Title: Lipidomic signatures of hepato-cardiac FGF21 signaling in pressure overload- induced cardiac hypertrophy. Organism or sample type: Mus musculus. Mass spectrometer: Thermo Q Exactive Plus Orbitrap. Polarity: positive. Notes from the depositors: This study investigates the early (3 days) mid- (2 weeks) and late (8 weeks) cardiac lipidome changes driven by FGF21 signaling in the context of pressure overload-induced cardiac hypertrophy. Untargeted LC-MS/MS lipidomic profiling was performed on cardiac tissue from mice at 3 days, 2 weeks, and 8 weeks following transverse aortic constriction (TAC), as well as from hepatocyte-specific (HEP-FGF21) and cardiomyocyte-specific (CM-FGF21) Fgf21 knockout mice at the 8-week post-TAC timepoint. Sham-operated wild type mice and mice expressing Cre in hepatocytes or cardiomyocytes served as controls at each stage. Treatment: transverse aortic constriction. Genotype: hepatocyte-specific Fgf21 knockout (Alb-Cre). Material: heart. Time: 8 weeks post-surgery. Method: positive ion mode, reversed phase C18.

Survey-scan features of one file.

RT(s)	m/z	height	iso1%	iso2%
13	331.249	3.1e5	-	-
15	170.129	4.1e5	-	-
19	310.212	3.5e5	-	-
19	321.276	3.4e5	-	-
19	171.157	3.3e5	-	-
19	188.165	3.0e5	-	-
23	285.334	3.6e5	-	-
23	193.153	3.2e5	-	-
28	245.194	3.6e5	-	-
30	267.229	3.7e5	-	-
38	151.035	6.8e5	-	-
38	188.165	3.8e5	-	-
40	170.066	1.0e6	-	-
40	299.182	6.7e5	-	-
42	224.187	3.5e5	-	-
42	294.265	3.5e5	-	-
44	209.201	4.2e5	-	-
44	317.234	3.7e5	-	-
46	152.071	3.9e5	-	-
46	216.171	3.6e5	-	-
46	816.720	3.5e5	-	-
48	159.113	3.5e5	-	-
50	275.187	3.5e5	-	-
53	236.186	6.8e5	-	-
55	160.097	3.9e5	-	-
55	197.184	3.7e5	-	-
55	193.097	3.5e5	-	-
57	256.191	3.8e5	-	-
57	180.158	3.6e5	-	-
57	304.202	3.5e5	-	-
67	228.150	3.7e5	-	-
67	186.168	3.7e5	-	-
69	238.107	3.7e5	-	-
70	152.071	3.9e5	-	-
70	285.181	3.5e5	-	-
72	285.334	5.0e5	-	-
72	307.249	4.6e5	-	-
74	184.074	8.7e5	-	-
74	293.245	4.1e5	-	-
74	231.160	3.8e5	-	-
